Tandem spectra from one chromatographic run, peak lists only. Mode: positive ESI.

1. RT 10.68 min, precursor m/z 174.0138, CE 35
Main peaks, > 15 %: 53.9869 / 55.0198 / 64.8945 / 111.0463 / 111.0993.

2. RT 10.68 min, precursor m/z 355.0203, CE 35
Main peaks, > 15 %: 189.0048. Other peaks, ≤ 15 %: 62.9816 / 190.0081 / 191.0091 / 355.0203.

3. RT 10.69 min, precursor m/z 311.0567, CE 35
Main peaks, > 15 %: 189.0047. Other peaks, ≤ 15 %: 62.9816 / 104.9921 / 167.0227 / 187.9989.

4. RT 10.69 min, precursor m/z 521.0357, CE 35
Main peaks, > 15 %: 189.0047. Other peaks, ≤ 15 %: 190.0080 / 355.0200 / 521.0352.

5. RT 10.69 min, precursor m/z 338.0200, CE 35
Main peaks, > 15 %: 174.0137 / 195.9956. Other peaks, ≤ 15 %: 51.0014 / 62.9816 / 64.0143 / 95.0760 / 104.9921 / 189.0049 / 214.0064 / 256.0167 / 277.9991.

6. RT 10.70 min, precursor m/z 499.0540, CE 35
Main peaks, > 15 %: 167.0228 / 189.0049 / 355.0203. Other peaks, ≤ 15 %: 62.9817 / 190.0082 / 356.0237 / 395.0125 / 499.0537.

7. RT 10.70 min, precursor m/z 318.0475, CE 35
Main peaks, > 15 %: 189.0047. Other peaks, ≤ 15 %: 62.9816 / 167.0226.

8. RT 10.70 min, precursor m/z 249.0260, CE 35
Main peaks, > 15 %: 62.9816 / 167.0228 / 189.0048.

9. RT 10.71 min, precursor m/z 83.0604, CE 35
Main peaks, > 15 %: 42.0337.

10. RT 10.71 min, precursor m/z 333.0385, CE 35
Main peaks, > 15 %: 189.0047 / 190.0080 / 228.9972 / 230.0007. Other peaks, ≤ 15 %: 62.9816 / 104.9922 / 116.8985 / 144.9150 / 169.9859 / 170.1002 / 191.0085 / 243.9655 / 326.9786.

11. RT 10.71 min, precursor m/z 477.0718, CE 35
Main peaks, > 15 %: 189.0046 / 355.0198. Other peaks, ≤ 15 %: 59.0603 / 62.9819 / 73.0220 / 167.0227 / 174.0132 / 267.1796 / 328.9608 / 356.0223 / 396.0491.

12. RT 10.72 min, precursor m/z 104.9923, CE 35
Main peaks, > 15 %: 64.0156. Other peaks, ≤ 15 %: 44.1898 / 50.7253 / 51.7879 / 52.8177 / 67.1495 / 71.9155 / 79.4359.

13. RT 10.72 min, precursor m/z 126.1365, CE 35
Main peaks, > 15 %: 44.0493 / 62.0885 / 108.0112.

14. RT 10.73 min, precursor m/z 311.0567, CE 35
Main peaks, > 15 %: 189.0048 / 190.0081. Other peaks, ≤ 15 %: 53.0646 / 60.9381 / 62.9816 / 104.9924 / 129.0204 / 150.8926 / 151.8191 / 162.0061 / 191.0088 / 222.0858 / 266.1673 / 271.0078 / 272.1498.

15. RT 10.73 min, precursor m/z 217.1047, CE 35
Main peaks, > 15 %: 217.1045. Other peaks, ≤ 15 %: 53.0011 / 77.9768 / 90.1181 / 103.9162 / 201.2412.

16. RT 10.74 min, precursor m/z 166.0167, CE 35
Main peaks, > 15 %: 45.4244 / 48.3840 / 49.5006 / 50.7256 / 54.3089 / 62.9816 / 75.4275 / 79.1246 / 80.5280 / 100.5042 / 101.9933 / 102.4589 / 109.2403 / 124.0867 / 126.4025.

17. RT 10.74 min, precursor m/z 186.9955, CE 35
Main peaks, > 15 %: 104.9921. Other peaks, ≤ 15 %: 57.0698.

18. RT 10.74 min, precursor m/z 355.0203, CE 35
Main peaks, > 15 %: 189.0046 / 190.0080. Other peaks, ≤ 15 %: 58.0481 / 59.0603 / 62.9816 / 78.9031 / 125.1136 / 228.1611.

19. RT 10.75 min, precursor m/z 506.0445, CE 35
Main peaks, > 15 %: 189.0047 / 355.0199. Other peaks, ≤ 15 %: 59.0603 / 89.9929 / 113.1018 / 158.8996 / 168.1504 / 174.0137 / 336.6732 / 356.0238 / 359.3300 / 374.0420.

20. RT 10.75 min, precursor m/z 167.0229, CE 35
Main peaks, > 15 %: 62.9815 / 121.0838 / 126.0216. Other peaks, ≤ 15 %: 44.0493 / 68.0846 / 96.9828 / 104.0573 / 108.0111 / 126.1363 / 136.8398 / 142.8931 / 167.0228.

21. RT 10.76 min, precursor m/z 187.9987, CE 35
Main peaks, > 15 %: 55.0359 / 104.9921 / 105.9955 / 152.0684.

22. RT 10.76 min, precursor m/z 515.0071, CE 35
Main peaks, > 15 %: 104.9922 / 186.9952 / 268.9981. Other peaks, ≤ 15 %: 187.9983 / 189.0043 / 270.0014 / 350.9994 / 433.0030.

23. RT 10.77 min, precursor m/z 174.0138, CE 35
Main peaks, > 15 %: 50.7248 / 63.4883 / 70.3948 / 76.5158 / 117.3155 / 156.8152.

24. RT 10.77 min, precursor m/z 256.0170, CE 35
Main peaks, > 15 %: 60.0806 / 174.0135. Other peaks, ≤ 15 %: 46.0271 / 53.0465 / 58.9071 / 91.9363 / 104.9922 / 114.0943 / 139.1659 / 166.1026 / 184.1918 / 188.8199.

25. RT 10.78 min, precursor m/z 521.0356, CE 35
Main peaks, > 15 %: 189.0047. Other peaks, ≤ 15 %: 70.8801 / 84.9492 / 128.9533 / 142.9930 / 348.1056 / 348.3185 / 355.0203 / 382.8354 / 393.9982 / 400.8438 / 445.8939 / 457.4094 / 460.8094 / 521.0356.

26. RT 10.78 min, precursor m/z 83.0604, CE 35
Main peaks, > 15 %: 42.0337.

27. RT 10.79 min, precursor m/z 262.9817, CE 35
Main peaks, > 15 %: 104.9921 / 116.0704 / 174.0193 / 180.9785 / 202.0139 / 245.0567. Other peaks, ≤ 15 %: 184.8357.

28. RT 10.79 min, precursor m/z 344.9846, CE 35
Main peaks, > 15 %: 104.9921 / 262.9813. Other peaks, ≤ 15 %: 86.9665 / 99.0667 / 120.0432 / 154.0524.

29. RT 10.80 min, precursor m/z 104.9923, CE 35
Main peaks, > 15 %: 64.0156. Other peaks, ≤ 15 %: 45.7954 / 50.7252 / 56.5705 / 74.0342.

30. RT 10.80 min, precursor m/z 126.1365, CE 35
Main peaks, > 15 %: 44.0494 / 62.0885 / 108.0111. Other peaks, ≤ 15 %: 45.9138 / 61.0918 / 85.9002 / 126.1361.

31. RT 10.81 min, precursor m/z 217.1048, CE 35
Main peaks, > 15 %: 217.1046. Other peaks, ≤ 15 %: 61.0311 / 62.0918 / 84.9701 / 85.0942.

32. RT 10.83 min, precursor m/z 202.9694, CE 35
Main peaks, > 15 %: 62.0569 / 63.8838 / 77.1005 / 96.8980 / 100.1119 / 104.0033 / 142.1586 / 156.9177 / 165.8919.

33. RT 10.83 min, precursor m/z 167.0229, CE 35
Main peaks, > 15 %: 44.0493 / 62.9815 / 121.0838 / 126.0217. Other peaks, ≤ 15 %: 43.0179 / 48.0182 / 79.0541 / 87.9239 / 89.9572 / 92.0408 / 95.9125 / 104.0574 / 108.0110 / 126.1363 / 143.0996 / 167.0226.

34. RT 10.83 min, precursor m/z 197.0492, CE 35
Main peaks, > 15 %: 62.9816 / 197.0489. Other peaks, ≤ 15 %: 84.0053 / 110.1099 / 132.9584 / 134.0452 / 179.1168.

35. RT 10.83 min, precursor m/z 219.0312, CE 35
Main peaks, > 15 %: 219.0311. Other peaks, ≤ 15 %: 47.0724 / 158.8492 / 191.8351.

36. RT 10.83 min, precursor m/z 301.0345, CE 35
Main peaks, > 15 %: 219.0311. Other peaks, ≤ 15 %: 59.0602 / 60.0471 / 62.9815 / 66.9441 / 83.0344 / 89.9472 / 92.9366 / 105.8723 / 260.1297.

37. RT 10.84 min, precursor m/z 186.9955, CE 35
Main peaks, > 15 %: 104.9921. Other peaks, ≤ 15 %: 57.0697 / 130.1588.

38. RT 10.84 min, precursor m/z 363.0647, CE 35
Main peaks, > 15 %: 167.0227 / 189.0047 / 219.0311. Other peaks, ≤ 15 %: 62.9816 / 104.9921 / 168.0257 / 190.0081 / 197.0489 / 259.0234 / 363.0646.

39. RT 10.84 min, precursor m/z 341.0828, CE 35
Main peaks, > 15 %: 189.0046 / 219.0310. Other peaks, ≤ 15 %: 62.9816 / 190.0083 / 197.0488.

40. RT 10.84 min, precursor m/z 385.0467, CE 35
Main peaks, > 15 %: 189.0048. Other peaks, ≤ 15 %: 62.9816 / 190.0081 / 219.0313 / 385.0471.

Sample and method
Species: Homo sapiens
MS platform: Thermo Orbitrap Fusion Lumos Tribrid
Run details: material: CAR-T cells; treatment: untreated control; health: leukemia, short-term responder to CD19 CAR T therapy; method: HILIC positive mode; outcome: Short term responders
Data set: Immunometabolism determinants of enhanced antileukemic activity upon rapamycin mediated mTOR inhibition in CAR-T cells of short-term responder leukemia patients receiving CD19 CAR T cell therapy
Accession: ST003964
